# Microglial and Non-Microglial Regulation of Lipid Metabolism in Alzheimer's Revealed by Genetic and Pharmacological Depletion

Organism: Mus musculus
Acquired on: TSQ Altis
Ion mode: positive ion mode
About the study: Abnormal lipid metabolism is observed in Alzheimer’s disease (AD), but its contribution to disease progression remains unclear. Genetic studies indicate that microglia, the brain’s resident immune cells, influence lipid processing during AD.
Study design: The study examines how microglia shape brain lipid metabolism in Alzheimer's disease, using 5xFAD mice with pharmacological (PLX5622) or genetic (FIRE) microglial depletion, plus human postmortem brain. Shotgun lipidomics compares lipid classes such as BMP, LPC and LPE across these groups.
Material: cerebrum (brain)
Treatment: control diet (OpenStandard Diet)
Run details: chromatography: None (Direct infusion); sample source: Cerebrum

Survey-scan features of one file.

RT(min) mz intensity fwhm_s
6.08 982.0 1.8e5 11
6.09 990.0 1.8e5 18
6.09 966.7 1.7e5 19
6.09 892.1 1.7e5 9
6.11 965.0 1.8e5 37
6.11 982.8 1.8e5 7
6.11 950.1 1.7e5 11
6.11 933.4 1.7e5 7
6.11 635.1 1.6e5 15
6.11 686.0 1.6e5 12
6.12 891.2 1.7e5 7
6.13 684.7 1.9e5 19
6.13 862.2 1.8e5 10
6.13 934.2 1.8e5 7
6.13 718.1 1.5e5 4
6.13 719.2 1.4e5 10
6.16 962.1 1.6e5 16
6.17 993.1 1.8e5 24
6.17 958.6 1.8e5 22
6.19 880.2 1.9e5 14
6.19 958.9 1.7e5 5
6.19 826.2 1.5e5 6
6.19 991.5 1.4e5 5
6.21 611.0 1.7e5 6
6.21 872.1 1.6e5 8
6.21 608.1 1.5e5 8
6.21 676.9 1.1e5 5
6.24 877.2 1.8e5 7
6.24 620.7 1.8e5 9
6.24 966.8 1.6e5 14
6.25 991.9 1.6e5 10
6.27 933.1 1.8e5 7
6.27 977.2 1.5e5 10
6.27 991.1 1.4e5 6
6.27 701.1 1.3e5 5
6.28 727.0 1.8e5 12
6.28 939.1 1.7e5 22
6.29 958.2 1.9e5 11
6.31 909.6 1.9e5 4
6.31 953.0 1.7e5 12
6.32 905.1 1.9e5 5
6.32 638.1 1.8e5 6
6.32 650.4 1.7e5 14
6.33 648.8 1.3e5 6
6.35 987.2 1.7e5 16
6.35 619.8 1.5e5 10
6.35 864.1 1.2e5 6
6.36 964.6 1.8e5 16
6.36 654.8 1.8e5 3
6.36 678.5 1.8e5 21
6.36 919.0 1.5e5 7
6.37 944.3 1.9e5 12
6.37 640.4 1.8e5 15
6.37 657.0 1.7e5 29
6.37 906.4 1.6e5 6
6.39 665.5 1.8e5 9
6.39 927.3 1.8e5 10
6.39 684.8 1.7e5 6
6.40 636.0 1.4e5 27
6.41 706.9 1.7e5 7
6.41 962.4 1.7e5 8
6.41 883.1 1.7e5 9
6.41 988.2 1.6e5 16
6.43 691.1 1.8e5 12
6.43 994.6 1.8e5 16
6.43 606.4 1.8e5 37
6.44 980.0 1.7e5 14
6.44 948.3 1.6e5 6
6.45 949.2 1.8e5 9
6.45 714.2 1.7e5 10
6.47 956.1 1.8e5 25
6.47 907.7 1.8e5 4
6.47 925.1 1.8e5 9
6.48 662.9 1.7e5 14
6.48 608.5 1.5e5 18
6.49 963.9 1.8e5 34
6.49 958.1 1.4e5 10
6.51 947.3 1.5e5 15
6.51 652.2 1.4e5 10
6.52 625.8 1.9e5 12
6.52 713.0 1.7e5 10
6.52 727.1 1.4e5 6
6.53 665.6 1.9e5 30
6.53 959.0 1.9e5 6
6.55 706.1 1.6e5 6
6.55 664.1 1.6e5 26
6.57 671.7 1.7e5 5
6.57 864.1 1.6e5 13
6.59 930.4 1.6e5 5
6.60 992.1 1.8e5 10
6.60 920.8 1.8e5 17
6.61 988.6 1.8e5 8
6.63 656.6 1.7e5 21
6.63 894.2 1.7e5 6
6.63 608.0 1.5e5 14
6.64 610.4 1.8e5 7
6.64 644.1 1.5e5 16
6.64 896.1 1.5e5 10
6.65 958.1 1.8e5 20
6.67 702.0 1.8e5 6
6.67 963.3 1.7e5 19
6.67 934.1 1.7e5 4
6.68 990.2 1.8e5 14
6.69 882.1 1.4e5 6
6.71 921.1 1.8e5 14
6.71 865.1 1.5e5 8
6.72 957.2 1.3e5 6
6.73 678.4 1.8e5 18
6.73 993.5 1.6e5 26
6.73 706.2 1.2e5 7
6.75 994.2 1.9e5 30
6.76 966.1 1.9e5 9
6.77 714.2 1.9e5 13
6.77 626.1 1.8e5 14
6.79 991.3 1.8e5 10
6.79 887.3 1.6e5 7
6.80 844.0 1.8e5 12
6.80 987.3 1.7e5 6
6.80 608.9 1.6e5 7
6.83 899.2 1.6e5 8
6.83 919.2 1.4e5 8
6.84 952.0 1.5e5 6
6.85 666.2 1.4e5 8
6.87 950.2 1.4e5 3
